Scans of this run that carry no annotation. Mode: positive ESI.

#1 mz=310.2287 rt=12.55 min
质荷比|相对强度 %
91.0520|1
97.0732|26
98.0747|2
101.0584|1
103.0489|1
115.0537|9
116.0562|2
117.0678|15
118.0643|2
127.0527|1
128.0560|1
143.0726|5
144.0813|28
145.0806|3
155.0618|3
167.1570|3
310.2287|100

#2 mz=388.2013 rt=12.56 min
质荷比|相对强度 %
91.0512|1
97.0727|14
98.0749|3
103.0506|7
104.0654|1
105.0704|1
107.0490|3
109.0744|1
110.0762|1
111.0861|1
115.0540|3
116.0591|1
117.0683|8
118.0777|1
128.0555|1
131.0482|2
136.0647|1
143.0753|1
144.0815|11
145.0865|2
155.0602|1
245.1298|2
299.1487|1
305.1140|1
368.2911|1
370.3295|1
386.2216|2
388.2037|100

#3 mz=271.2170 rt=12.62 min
质荷比|相对强度 %
91.0508|2
97.0757|4
99.0728|1
102.0918|1
103.0510|12
105.0682|22
106.0675|6
107.0770|1
109.1050|1
110.0750|2
111.0422|1
117.0511|1
121.0928|2
122.0830|1
123.1120|1
128.0571|1
129.9959|1
130.0694|1
130.1518|1
140.1395|1
144.0787|1
152.0990|1
153.0419|1
252.1176|1
253.2047|1
255.1187|2
259.1794|1
271.2170|100

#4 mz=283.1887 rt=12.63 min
质荷比|相对强度 %
96.0791|48
98.0430|52
105.0780|36
106.0318|51
109.0191|39
109.1264|59
115.0463|35
117.0579|52
119.0497|29
125.0716|52
130.0703|61
137.1006|34
144.0798|46
163.1215|32
182.1082|54
208.1176|22
221.0735|67
256.1198|42
263.1165|39
265.0936|42
265.1973|100
266.0805|76
267.0834|34
267.1781|43
267.2639|45
277.2072|39
280.9224|25
281.2307|91

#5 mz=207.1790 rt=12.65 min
质荷比|相对强度 %
91.0509|25
93.0675|59
96.0855|27
102.0376|66
103.0468|35
104.0586|59
105.0657|92
107.0871|25
108.0375|62
110.0754|9
114.1101|47
115.0313|37
116.0768|26
117.0608|100
120.0897|11
133.8738|13

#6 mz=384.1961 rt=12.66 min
质荷比|相对强度 %
102.0866|46
105.0667|10
108.0788|9
109.0434|11
113.0273|47
117.0903|89
123.0460|9
126.0365|17
128.0090|10
129.0647|9
138.0632|11
144.0527|35
257.1226|9
268.1172|9
270.0782|14
278.1634|9
284.1009|11
301.1651|9
309.2147|19
311.1277|11
342.1868|10
358.1805|11
365.2269|9
367.2686|100
368.2715|30
368.3710|10
382.1729|34
384.1982|60

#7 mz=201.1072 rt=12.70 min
质荷比|相对强度 %
90.9742|10
96.0719|25
98.0572|60
100.0188|24
100.0786|19
101.0661|16
102.0429|43
103.0441|17
105.0621|21
109.0610|15
112.0723|24
113.9350|20
115.0496|100
116.9865|6
117.0673|43
126.0336|21
128.0639|81
129.0369|25
131.0635|15
141.0523|9
142.0963|16
144.0950|44
155.0923|19
156.0733|19
157.1417|17
158.0944|23
159.0980|17
160.0887|20

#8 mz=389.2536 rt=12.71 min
质荷比|相对强度 %
91.0494|49
103.0525|73
105.0753|48
107.0669|25
116.0465|30
117.0706|71
121.0350|53
124.1065|26
126.1039|26
127.0524|46
135.0742|26
144.0746|68
149.0447|25
158.1032|29
256.2121|34
272.1959|25
276.1521|26
289.1625|29
295.2729|27
328.1886|31
329.1474|30
346.1889|34
353.8908|28
356.2348|51
357.1343|29
371.1792|31
372.1858|61
387.2174|100

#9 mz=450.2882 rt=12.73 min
质荷比|相对强度 %
105.0649|10
110.0689|7
132.0417|9
146.0929|7
266.0300|8
283.1120|7
284.0732|8
291.1383|10
299.1732|7
304.2570|9
309.1210|7
310.1578|11
312.1266|7
326.1044|7
338.9934|7
344.2206|7
350.0541|6
350.2733|50
351.2687|29
355.1464|7
383.1760|6
391.2101|7
414.2697|100
415.2748|19
418.2206|8
432.1371|6
433.1497|7
448.2520|44

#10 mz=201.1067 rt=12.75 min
质荷比|相对强度 %
91.0521|27
93.0655|23
95.0654|24
97.0593|57
98.0765|19
99.0947|16
100.0262|28
100.0845|27
103.0595|49
104.0509|42
105.0628|31
107.0520|33
115.0517|49
116.0507|27
117.0533|84
119.0373|100
120.0364|21
127.0483|26
128.0748|37
130.0613|54
131.0655|52
132.0580|23
143.0775|22
144.0720|21
146.1002|29
156.0786|73
158.1175|29
159.1300|25

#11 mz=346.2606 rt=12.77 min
质荷比|相对强度 %
91.0516|3
93.0637|3
94.0736|4
95.0845|14
100.0731|3
105.0656|10
109.1065|9
126.0292|4
137.1215|3
144.0821|3
145.0975|3
158.1127|3
264.2522|4
277.2228|4
278.1617|4
283.1401|3
287.1221|4
288.1328|4
303.0947|5
309.2560|4
310.2401|100
311.2441|19
312.2777|6
326.1557|4
327.1647|5
328.1215|9
329.1095|5
344.2162|18

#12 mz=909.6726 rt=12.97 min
质荷比|相对强度 %
398.3433|62
399.3454|100
400.3504|40
401.3545|4

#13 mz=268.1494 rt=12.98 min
质荷比|相对强度 %
94.0621|20
95.0642|22
100.0163|17
103.0601|16
109.0315|18
115.0503|29
116.0521|42
117.0603|62
118.0624|35
119.0617|14
121.0757|16
122.0551|29
128.0689|43
129.0711|75
130.0683|14
142.0762|22
144.0776|29
149.0977|18
153.0593|37
154.0646|26
164.0590|17
167.1172|17
181.0813|19
194.0938|17
227.1855|25
251.1168|100
252.1111|43
252.2250|17

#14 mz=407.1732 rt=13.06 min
质荷比|相对强度 %
100.0705|9
105.0680|19
106.0692|7
131.0779|8
136.0611|17
253.1486|10
297.1673|13
317.2357|18
318.2238|8
322.1181|9
335.2335|100
336.2371|23
339.1245|23
348.1787|12
351.1126|13
352.2599|41
352.3690|10
353.2527|49
353.8782|7
354.2509|18
370.1566|7
370.2703|80
371.2645|17
387.3174|7
388.2901|17
389.1740|9
390.2991|9
405.1508|11

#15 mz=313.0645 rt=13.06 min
质荷比|相对强度 %
94.0613|15
95.0451|12
100.0708|8
105.0666|10
107.0718|10
111.0450|14
113.0336|15
119.0475|10
120.0729|14
144.0787|20
155.0613|14
200.9824|12
213.0528|10
239.1167|10
261.1931|10
265.1206|11
267.0799|17
270.0549|15
270.2392|9
273.2583|9
287.1111|12
289.2188|9
297.1553|10
298.0502|100
299.0595|16
311.1122|12
311.2247|33
311.3298|10

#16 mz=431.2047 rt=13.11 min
质荷比|相对强度 %
97.0713|10
99.0225|6
106.0740|6
109.0916|5
110.0934|14
117.0696|9
118.0617|5
123.0862|7
143.0683|5
144.0809|23
253.1543|6
266.1606|13
267.1714|21
271.1127|9
272.1428|29
273.1411|6
328.0628|6
358.2293|6
386.2118|48
387.2206|11
397.2217|5
398.2113|32
399.2134|12
413.2428|6
415.2154|50
416.2246|14
429.2864|11
431.2093|100

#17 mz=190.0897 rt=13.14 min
质荷比|相对强度 %
83.0527|22
98.0118|17
101.0172|3
102.0429|100
103.0505|59
106.0712|84
108.0698|17
109.0969|21
115.0543|39
117.0599|37
118.0617|22
121.0887|12
128.0368|23
130.0643|37
134.0594|32
138.0550|20
188.0673|22

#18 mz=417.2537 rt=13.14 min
质荷比|相对强度 %
97.0725|30
101.0564|57
110.0771|7
112.1138|25
117.0663|23
118.0766|8
130.0639|9
132.0767|14
144.0828|30
155.0590|9
256.1606|7
258.1597|18
259.1838|9
271.2013|43
272.1359|41
274.1561|9
291.1155|8
304.0711|7
319.2510|7
371.2373|7
383.2225|11
392.0348|8
398.3005|16
399.2227|45
400.2263|23
414.3538|7
415.2118|100
415.3323|54

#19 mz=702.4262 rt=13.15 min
质荷比|相对强度 %
105.0686|2
110.1178|2
287.1154|2
289.1212|2
323.1443|2
333.1617|2
334.1032|2
340.0738|2
353.1774|2
358.1500|2
378.1856|2
380.3470|2
398.3413|5
426.3321|3
428.2778|21
429.2823|5
430.1512|2
430.2576|2
433.2014|2
440.3510|4
458.2305|3
472.1876|3
478.2284|2
510.2531|3
683.3061|2
685.2941|2
700.3558|3
702.4221|100

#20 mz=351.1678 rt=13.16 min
质荷比|相对强度 %
91.0503|9
105.0710|5
115.0549|8
116.0452|3
117.0642|19
118.0636|21
119.0724|4
122.0899|4
128.0491|5
129.0697|6
130.0645|100
131.0702|3
132.0613|4
143.0954|5
144.0791|24
190.0786|3
205.1040|3
260.1146|4
270.1130|5
280.0727|6
287.1921|3
289.1356|4
307.1630|3
323.3642|4
334.1107|4
349.1351|3

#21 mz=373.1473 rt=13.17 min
质荷比|相对强度 %
105.0724|71
112.0855|21
118.0926|32
126.0286|24
146.0589|28
148.0920|22
246.1904|22
253.1502|22
268.1721|35
273.1116|43
284.1436|31
286.1591|33
290.1916|28
311.1247|32
311.2388|23
313.1368|100
314.1244|38
328.1110|41
337.1742|28
337.2376|28
338.2545|43
354.1887|35
355.2790|49
357.1332|30
358.4153|23
368.0409|25
371.2111|87
371.4353|24

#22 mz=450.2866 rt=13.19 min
质荷比|相对强度 %
110.0612|4
283.1621|3
304.2650|4
350.2709|70
351.2736|12
352.2696|3
368.2796|8
386.2863|4
396.2562|12
413.2086|6
414.2673|100
415.2729|18
416.2693|9
431.2131|5
432.2638|4
448.2618|4

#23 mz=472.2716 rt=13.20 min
质荷比|相对强度 %
96.0843|2
123.0841|2
265.0900|2
279.2222|3
309.1921|2
310.1202|2
311.0589|2
317.2150|3
325.2370|2
328.1296|5
337.1743|2
338.1910|2
340.1516|3
364.2466|2
368.1844|3
406.2418|4
407.1981|2
408.2747|14
409.2661|2
418.2349|2
437.3430|2
440.1355|2
453.2331|4
454.3199|2
455.3333|2
456.2933|2
470.2530|4
472.2709|100

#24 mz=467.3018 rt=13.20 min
质荷比|相对强度 %
97.0732|11
109.0691|2
117.0658|2
130.0659|1
144.0836|8
159.0898|2
285.1051|2
290.1211|2
312.0420|1
324.2254|10
324.3383|2
325.1502|2
333.1138|2
335.1597|1
337.1114|1
340.1378|1
347.1204|2
351.1542|2
366.2243|2
375.1786|2
387.1567|2
414.1901|1
423.2317|1
437.2907|1
448.2207|1
449.2177|2
465.2370|2
467.2980|100

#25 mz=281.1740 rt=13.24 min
质荷比|相对强度 %
91.0445|13
95.0841|12
96.0789|10
105.0711|14
106.0384|11
111.0375|11
113.0948|13
114.0909|10
120.0874|12
123.0850|12
135.0477|5
145.9555|4
147.1099|12
168.0505|10
263.0606|7
266.0398|8
266.1300|12
279.0747|11
279.2134|12
281.1714|100

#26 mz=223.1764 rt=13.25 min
质荷比|相对强度 %
91.0526|100
94.0571|68
95.0396|7
95.9605|9
97.0585|37
103.0455|16
105.0707|70
107.0899|30
108.0683|14
109.0887|20
110.0265|16
115.0763|9
116.0440|14
117.0682|34
119.0841|17
120.0358|18
120.9143|10
121.0867|25
122.1364|20
123.1087|21
133.0966|21
134.0861|18
135.0841|17

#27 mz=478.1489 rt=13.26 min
质荷比|相对强度 %
100.0692|4
117.0693|7
141.0705|5
143.0683|4
144.0863|12
260.0196|3
261.1014|5
263.1251|4
266.0973|5
277.0448|7
278.0818|5
316.1024|3
330.1110|5
331.0537|5
334.1533|24
335.1623|9
348.0862|100
349.0930|14
350.0839|12
398.1982|6
404.1224|5
405.1537|3
406.1481|7
459.2427|4
460.1316|30
461.1379|10
462.1325|9
476.2151|19

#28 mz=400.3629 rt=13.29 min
质荷比|相对强度 %
98.0939|13
99.0970|1
105.0694|1
109.0963|1
126.1276|1
398.3434|17
400.3594|100

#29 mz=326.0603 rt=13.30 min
质荷比|相对强度 %
95.0192|17
113.0316|5
140.0502|6
258.0191|9
308.0492|100
309.0561|15
310.0494|6
324.2396|4
326.0595|42

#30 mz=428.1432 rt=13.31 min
质荷比|相对强度 %
97.0258|22
109.0585|6
130.0682|8
134.0400|20
135.0493|10
182.0438|13
250.1165|22
251.1111|11
268.1484|7
278.1031|22
292.1288|7
293.1202|6
295.1519|6
313.0693|6
336.0644|7
342.0621|15
346.1212|6
360.0827|10
362.1306|19
363.1268|5
364.1383|23
365.1914|6
392.1251|12
410.1364|74
411.1375|15
412.1567|6
426.2498|12
428.1446|100

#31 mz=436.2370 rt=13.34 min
质荷比|相对强度 %
93.0682|2
95.0555|2
99.0449|2
103.0520|3
105.0709|13
106.0766|2
111.0681|2
116.0638|3
117.0666|6
123.0513|2
144.0830|5
267.0771|2
287.0843|2
293.1719|17
294.1697|6
295.1594|3
296.0716|2
326.1385|2
335.1661|2
359.3767|2
361.1672|2
365.1714|2
371.1265|2
417.1816|2
418.3011|2
421.2029|3
434.2836|4
436.2374|100

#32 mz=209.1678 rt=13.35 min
质荷比|相对强度 %
91.0471|19
95.0697|36
96.0779|27
98.0560|100
107.8867|9
108.0463|19
109.1000|35
111.0480|36
115.0519|92
116.0473|76
119.0794|36
121.0699|62
122.0838|52
124.1113|34
125.8341|14
130.0686|24
134.1227|13
135.0946|23
138.0671|22
140.0504|16
151.0502|10
175.0597|19

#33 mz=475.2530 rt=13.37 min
质荷比|相对强度 %
95.0575|10
105.0646|2
109.0978|1
117.0702|2
143.0743|1
144.0788|13
145.0596|2
155.0480|1
271.0481|1
284.1305|1
293.1089|1
324.0585|1
331.2007|1
332.1773|13
333.1771|5
334.1611|2
341.1591|1
348.0847|2
362.1807|1
369.2107|1
433.2539|1
440.2731|1
442.2208|1
449.8201|1
456.2210|1
472.7015|1
473.2673|5
475.2494|100

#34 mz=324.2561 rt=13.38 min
质荷比|相对强度 %
95.0203|13
105.0660|3
264.1539|4
278.1016|3
308.0502|100
309.0502|6

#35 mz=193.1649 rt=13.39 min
质荷比|相对强度 %
90.0201|6
91.0531|26
92.0467|16
93.0642|24
94.9880|4
97.0557|25
103.0488|20
103.1351|9
105.0073|7
105.0797|31
107.0794|100
109.0650|17
115.0891|21
117.0572|18
119.0913|23
121.0916|27
123.1156|19
129.0557|13
131.0871|19
133.1010|26

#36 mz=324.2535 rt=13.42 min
质荷比|相对强度 %
95.0225|28
105.0697|13
107.1173|4
111.0843|9
113.0452|5
119.0051|3
123.0750|3
132.0486|4
135.0896|3
139.0891|3
140.0581|8
144.0726|5
155.0573|4
159.0275|3
253.1049|3
254.1013|3
271.0953|4
276.1413|3
278.1165|5
279.9814|5
290.0990|5
294.0854|4
307.1846|3
308.0521|100
309.1411|10
310.1492|4
316.2054|3
322.2218|4

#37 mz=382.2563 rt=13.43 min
质荷比|相对强度 %
95.0840|3
97.0747|20
99.0437|3
115.0540|8
117.0674|9
118.0685|2
135.1453|2
143.0710|4
144.0800|36
166.1286|2
311.2210|3
314.0871|2
317.0780|2
318.2879|5
319.3065|2
326.0974|2
330.2749|13
336.2933|7
341.1546|6
346.2715|10
348.2901|35
349.2868|2
364.2501|8
365.2551|3
366.1904|2
366.3043|21
380.2246|7
382.2573|100

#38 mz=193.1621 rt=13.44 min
质荷比|相对强度 %
92.0650|23
94.0614|19
97.0653|23
102.0436|26
105.0143|12
105.0659|100
107.0713|28
108.0397|25
109.0939|25
110.0966|28
111.0836|16
119.0737|24
148.1225|23
175.1523|11

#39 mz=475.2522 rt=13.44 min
质荷比|相对强度 %
95.0577|11
101.0542|2
105.0702|4
117.0646|6
143.0704|2
144.0794|18
149.1108|2
272.1144|2
276.1245|2
291.1136|2
318.1763|3
332.1707|15
333.1750|5
335.0990|2
337.1500|2
349.1038|2
357.1620|2
360.1823|2
371.1929|2
437.3189|2
442.2290|2
446.1625|2
455.1485|2
456.2525|2
457.2985|2
459.2807|2
473.2081|5
475.2474|100

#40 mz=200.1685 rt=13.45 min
质荷比|相对强度 %
88.0717|17
95.1231|10
100.0583|51
101.8648|26
107.0515|31
110.8922|7
115.0575|100
128.0558|64
143.0747|33
144.0863|58
158.1546|49
160.0558|46

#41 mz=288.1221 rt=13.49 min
质荷比|相对强度 %
91.0586|9
97.0266|9
100.0764|15
101.0385|10
103.0554|29
104.0392|11
105.0864|10
112.0131|9
120.1135|9
127.0286|9
128.0531|61
129.0587|9
130.0667|100
131.0930|9
132.0409|11
133.0332|9
139.1038|9
143.1461|9
146.0567|21
156.1024|12
174.0593|38
247.0641|12
270.1244|20
270.2306|10
272.1024|10
273.1032|8
286.1661|17
288.1235|58

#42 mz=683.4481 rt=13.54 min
质荷比|相对强度 %
102.0878|14
118.0841|4
275.1614|100
276.1659|14
355.2637|8
373.2740|6
391.2997|4
426.3253|3

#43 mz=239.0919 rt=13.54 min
质荷比|相对强度 %
89.0368|11
98.0945|26
100.9850|7
102.0382|24
103.0427|15
105.0700|21
106.0725|17
107.0829|17
108.0780|14
109.0456|8
109.1148|14
110.0564|53
115.0563|30
116.0463|98
117.0588|82
119.0784|25
127.0576|12
129.1031|13
130.0415|67
143.0701|63
144.0827|100
145.0779|14
155.0671|17
156.0745|12
159.0099|7
161.0744|55
161.2044|6
162.0849|13

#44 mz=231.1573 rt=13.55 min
质荷比|相对强度 %
91.0507|53
95.0786|7
98.0093|4
102.0862|4
103.0545|5
104.0583|5
105.0297|4
105.0866|4
109.1030|6
114.0945|8
115.0545|100
116.0568|34
117.0627|75
118.0024|3
118.0676|12
119.0766|4
120.0414|4
122.0835|4
126.0446|4
127.0537|7
128.0550|15
129.0492|7
134.0607|4
142.1111|3
143.0752|24
144.0819|51
145.0832|4
155.0462|5

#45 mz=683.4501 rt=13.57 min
质荷比|相对强度 %
102.0875|18
118.0839|9
275.1602|100
276.1660|12
355.2650|13
356.2700|4
373.2753|13
374.2730|4
391.2760|5
426.3301|4

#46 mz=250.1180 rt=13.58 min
质荷比|相对强度 %
107.0351|63
108.0418|13
109.0516|27
110.0561|3
119.0321|4
124.9997|4
134.0453|100
135.0479|11
150.0050|9
152.0534|3
165.0286|3
182.0527|45
183.0522|9

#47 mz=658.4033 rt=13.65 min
质荷比|相对强度 %
134.0457|32
182.0574|22
250.1123|100
251.1158|21
252.1234|10
310.1859|10
316.1173|10
360.1434|11
377.1411|12
382.2534|33
383.2163|23
384.2456|10
385.1724|13
388.1856|12
402.2146|11
404.2398|15
407.2417|13
408.1782|13
410.3515|12
412.1706|10
431.2665|21
447.1817|16
481.1435|11
499.1636|10
638.2946|12
655.2554|12
656.2948|14
656.4379|15

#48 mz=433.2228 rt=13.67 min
质荷比|相对强度 %
99.0255|8
109.0531|8
122.0366|7
129.0676|34
130.0670|100
131.0693|10
144.0858|12
156.0839|49
259.1273|10
268.1141|10
269.1104|20
271.1617|11
292.1495|8
298.1419|8
300.1300|8
345.3311|9
346.1614|13
354.2567|12
356.2076|16
377.1622|8
396.3111|9
397.2119|18
398.3238|9
405.3105|8
414.1972|9
415.2288|23
416.2982|11
431.2731|25

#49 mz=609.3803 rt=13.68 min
质荷比|相对强度 %
109.0466|8
125.0725|4
130.0351|9
134.0493|7
144.0786|8
182.0594|41
183.0461|6
194.0534|5
250.1154|100
251.1137|12
252.1232|9
272.1219|4
280.1173|4
302.1063|4
335.1286|6
336.1964|4
344.1271|5
351.1306|5
359.1709|6
421.1771|6
451.2216|4
456.2254|4
480.2065|5
485.1343|5
501.2640|5
592.2529|4
593.1959|5
607.2797|5

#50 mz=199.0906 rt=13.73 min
质荷比|相对强度 %
100.0877|6
102.0432|21
103.0533|100
104.0493|30
108.0719|4
115.0531|30
116.0634|6
117.0573|21
118.0625|7
119.0783|10
129.0533|7
130.0623|93
131.1039|4
132.0651|10
136.1086|6
140.0576|4
142.0997|8
144.0901|8
144.1583|4
156.1041|7
158.0641|9
158.1479|6
161.0856|8
172.1005|7

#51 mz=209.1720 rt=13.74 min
质荷比|相对强度 %
83.0516|9
91.0540|20
92.0551|11
93.0503|14
95.0500|14
97.0328|9
106.0607|14
107.0671|9
108.0729|34
110.0570|8
111.0805|7
113.0361|8
114.0419|9
115.0527|100
118.0688|14
119.0553|20
121.0749|72
122.0820|46
123.0861|8
130.1062|8
134.0976|7
135.0881|15
138.1001|10
140.0608|8
142.0633|7
153.1029|12
168.0652|7
209.1741|12

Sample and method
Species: Bacillus
MS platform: micrOTOF-Q II
Extract: ethyl acetate
Setting: marine, Antarctica
Medium: A1 liquid medium
Method: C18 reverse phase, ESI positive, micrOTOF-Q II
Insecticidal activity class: C
Material: bacterial culture extract
Title: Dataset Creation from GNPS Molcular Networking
